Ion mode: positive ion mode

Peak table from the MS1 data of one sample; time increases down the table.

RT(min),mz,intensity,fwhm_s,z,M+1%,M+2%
3.26,113.967,5.3e1,29,-,-,-
3.26,342.212,1.6e1,2,-,-,-
3.27,743.216,3.5e1,3,-,-,-
3.29,641.153,2.4e1,4,-,-,-
3.29,155.002,2.0e1,6,-,-,-
3.32,419.131,5.5e1,3,-,-,-
3.32,222.117,2.0e1,3,-,-,-
3.34,265.159,3.6e1,4,-,-,-
3.34,227.175,3.4e1,3,-,-,-
3.34,596.320,1.9e1,3,-,-,-
3.35,128.951,2.6e1,5,-,-,-
3.37,145.091,2.1e1,3,-,-,-
3.38,599.166,6.7e1,5,1,47,-
3.38,743.219,2.5e1,6,-,-,-
3.40,158.966,5.4e1,27,-,-,-
3.40,102.093,2.1e1,16,-,-,-
3.41,551.922,3.6e1,4,3,153,-
3.43,158.008,2.3e1,11,-,-,-
3.43,472.238,1.4e1,3,-,-,-
3.44,303.147,3.2e1,3,-,-,-
3.44,186.964,2.2e1,6,-,-,-
3.44,102.093,2.1e1,16,-,-,-
3.45,111.020,2.0e1,10,-,-,-
3.48,583.170,6.2e1,3,-,-,-
3.49,374.239,4.7e1,3,-,-,-
3.50,128.953,3.0e1,6,-,-,-
3.52,259.112,2.6e1,3,-,-,-
3.52,186.964,2.0e1,3,-,-,-
3.53,468.065,2.1e1,3,-,-,-
3.53,376.167,1.4e1,4,-,-,-
3.54,127.080,6.4e1,4,-,-,-
3.54,236.100,5.0e1,3,-,-,-
3.54,370.214,4.6e1,2,-,-,-
3.54,379.078,3.1e1,3,-,-,-
3.54,704.221,2.6e1,4,-,-,-
3.55,457.120,6.1e1,3,-,-,-
3.55,342.183,6.0e1,3,-,-,-
3.56,130.970,2.8e1,21,-,-,-
3.56,440.195,2.8e1,4,-,-,-
3.57,245.190,3.6e1,2,-,-,-
3.57,147.049,1.7e1,4,-,-,-
3.59,1164.321,5.2e1,2,-,-,-
3.59,635.074,4.8e1,3,-,-,-
3.59,584.330,4.4e1,3,-,-,-
3.60,436.185,5.3e1,8,-,-,-
3.60,1795.347,4.4e1,3,-,-,-
3.60,680.076,3.8e1,3,-,-,-
3.60,681.082,3.8e1,3,-,-,-
3.60,629.129,1.4e1,2,-,-,-
3.61,597.161,6.4e1,4,-,-,-
3.61,634.067,4.7e1,4,-,-,-
3.61,603.136,3.6e1,4,-,-,-
3.61,924.637,1.4e1,3,-,-,-
3.63,130.165,1.5e1,5,-,-,-
3.64,457.114,1.6e1,6,-,-,-
3.64,437.185,1.4e1,6,-,-,-
3.64,368.116,1.5e1,2,-,-,-
3.66,727.211,5.7e1,3,-,-,-
3.66,444.222,5.4e1,2,-,-,-
3.66,111.020,2.3e1,6,-,-,-
3.67,147.119,2.0e1,2,-,-,-
3.67,442.115,1.9e1,2,-,-,-
3.68,209.159,4.0e1,3,-,-,-
3.70,655.197,4.6e1,3,-,-,-
3.70,263.148,3.7e1,5,-,-,-
3.70,436.188,2.2e1,4,-,-,-
3.70,611.169,1.5e1,5,-,-,-
3.70,774.220,3.2e1,3,-,-,-
3.70,186.964,2.0e1,3,-,-,-
3.71,438.212,2.5e1,4,-,-,-
3.72,113.967,5.6e1,15,-,-,-
3.72,111.982,1.3e1,4,-,-,-
3.73,155.008,2.9e1,16,-,-,-
3.74,158.966,5.8e1,8,1,9,-
3.74,128.954,3.0e1,17,-,-,-
3.75,727.215,5.8e1,4,-,-,-
3.76,452.175,6.3e1,2,-,-,-
3.77,433.127,2.3e1,3,-,-,-
3.78,345.219,1.9e1,5,-,-,-
3.78,651.118,1.5e1,4,-,-,-
3.79,629.138,1.7e1,2,-,-,-
3.80,614.163,5.9e1,4,-,-,-
3.80,681.087,5.1e1,4,-,-,-
3.80,608.619,4.2e1,5,-,-,-
3.80,318.207,3.3e1,3,-,-,-
3.80,724.074,2.0e1,5,-,-,-
3.80,339.055,1.3e1,4,-,-,-
3.81,680.074,5.9e1,5,-,-,-
3.81,598.156,2.5e1,5,-,-,-
3.81,925.136,1.7e1,4,-,-,-
3.82,473.260,3.1e1,3,-,-,-
3.83,111.023,2.2e1,15,-,-,-
3.83,388.363,1.5e1,2,-,-,-
3.84,406.170,6.2e1,10,-,-,-
3.84,1796.375,2.5e1,5,-,-,-
3.84,615.145,2.3e1,5,-,-,-
3.84,102.093,2.1e1,11,-,-,-
3.85,582.688,6.8e1,4,-,-,-
3.85,607.615,6.8e1,5,-,-,-
3.85,338.549,3.3e1,2,-,-,-
3.85,461.118,2.6e1,4,-,-,-
3.86,1217.246,3.0e1,4,1,57,-
3.87,600.118,5.7e1,3,-,-,-
3.87,263.139,1.3e1,6,-,-,-
3.88,592.116,6.0e1,3,-,-,-
3.88,1747.373,3.0e1,3,-,-,-
3.88,102.095,1.4e1,4,-,-,-
3.89,359.227,1.4e1,3,-,-,-
3.90,1175.323,6.2e1,2,1,52,-
3.91,458.230,4.9e1,2,-,-,-
3.91,385.132,3.6e1,3,-,-,-
3.91,1228.236,2.8e1,3,-,-,-
3.92,649.121,2.8e1,3,-,-,-
3.92,627.168,6.5e1,3,-,-,-
3.92,616.148,6.3e1,3,-,-,-
3.92,1885.415,3.2e1,3,-,-,-
3.93,633.152,5.4e1,5,-,-,-
3.93,669.080,1.5e1,6,-,-,-
3.94,662.084,2.5e1,3,-,-,-
3.94,448.112,2.4e1,4,-,-,-
3.95,351.171,2.3e1,3,-,-,-
3.97,365.142,3.7e1,3,-,-,-
3.97,640.780,3.2e1,2,-,-,-
3.97,557.275,2.0e1,3,-,-,-
3.98,552.310,5.5e1,2,-,-,-
4.00,158.966,4.5e1,11,-,-,-
4.00,632.312,3.7e1,3,-,-,-
4.00,102.093,2.1e1,18,-,-,-
4.00,635.308,1.9e1,6,-,-,-
4.01,580.150,2.4e1,3,-,-,-
4.01,155.004,2.4e1,7,-,-,-
4.01,173.131,1.8e1,3,-,-,-
4.01,186.962,1.4e1,6,-,-,-
4.02,610.261,6.3e1,3,-,-,-
4.03,654.318,3.2e1,4,-,-,-
4.03,130.968,2.6e1,8,-,-,-
4.03,130.971,2.2e1,5,-,-,-
4.04,452.235,5.6e1,2,-,-,-
4.05,587.143,5.5e1,3,-,-,-
4.07,1294.208,6.8e1,2,-,-,-
4.08,503.201,2.6e1,2,-,-,-
4.09,293.068,6.4e1,4,-,-,-
4.09,788.250,3.7e1,3,-,-,-
4.10,592.257,2.2e1,3,-,-,-
4.11,452.122,6.8e1,5,-,-,-
4.13,447.105,4.6e1,3,-,-,-
4.14,159.103,4.6e1,2,-,-,-
4.14,589.277,1.5e1,4,-,-,-
4.14,1036.985,1.4e1,3,-,-,-
4.15,1521.284,1.8e1,3,-,-,-
4.16,1746.378,4.7e1,3,-,-,-
4.16,619.085,4.6e1,4,-,-,-
4.16,330.557,3.5e1,4,-,-,-
4.16,1185.231,3.3e1,3,-,-,-
4.16,603.115,3.2e1,5,1,44,-
4.16,901.163,1.5e1,3,-,-,-
4.17,587.142,6.2e1,4,-,-,-
4.17,569.898,3.5e1,3,-,-,-
4.17,591.611,3.5e1,3,-,-,-
4.18,155.007,1.6e1,5,-,-,-
4.19,337.056,1.4e1,6,-,-,-
4.20,111.021,2.4e1,7,-,-,-
4.21,141.963,6.2e1,11,-,-,-
4.22,612.161,3.4e1,4,-,-,-
4.22,128.957,2.6e1,4,-,-,-
4.23,494.137,1.4e1,3,-,-,-
4.23,102.093,1.4e1,6,-,-,-
4.23,182.983,1.3e1,4,-,-,-
4.24,158.964,4.2e1,10,-,-,-
4.24,581.169,2.7e1,4,-,-,-
4.24,186.961,2.0e1,6,-,-,-
4.25,451.127,1.4e1,4,-,-,-
4.29,1060.524,5.9e1,2,1,53,-
4.29,1836.406,4.7e1,4,-,-,-
4.29,1213.301,4.1e1,3,-,-,-
4.29,1211.320,3.8e1,4,-,-,-
4.29,529.042,2.5e1,3,-,-,-
4.30,646.093,2.2e1,4,1,52,-
4.30,618.142,1.7e1,3,-,-,-
4.30,633.128,4.1e1,4,-,-,-
4.31,578.171,1.3e1,6,-,-,-
4.32,612.187,2.4e1,7,-,-,-
4.32,694.089,2.0e1,6,-,-,-
4.33,158.006,1.8e1,7,-,-,-
4.34,155.003,2.1e1,4,-,-,-
4.34,110.021,1.3e1,6,-,-,-
4.35,339.077,5.3e1,3,-,-,-
4.35,579.168,4.9e1,6,-,-,-
4.36,158.965,5.7e1,11,-,-,-
4.36,608.968,4.9e1,4,3,102,-
4.37,433.128,3.5e1,2,-,-,-
4.38,810.125,6.4e1,2,-,-,-
4.38,536.235,6.2e1,5,-,-,-
4.39,1513.391,6.8e1,2,-,-,-
4.39,105.037,4.7e1,3,-,-,-
4.39,772.231,3.0e1,4,-,-,-
4.39,542.217,2.4e1,3,-,-,-
4.40,1544.427,4.6e1,2,-,-,-
4.40,755.184,4.6e1,4,-,-,-
4.40,1382.402,4.2e1,3,-,-,-
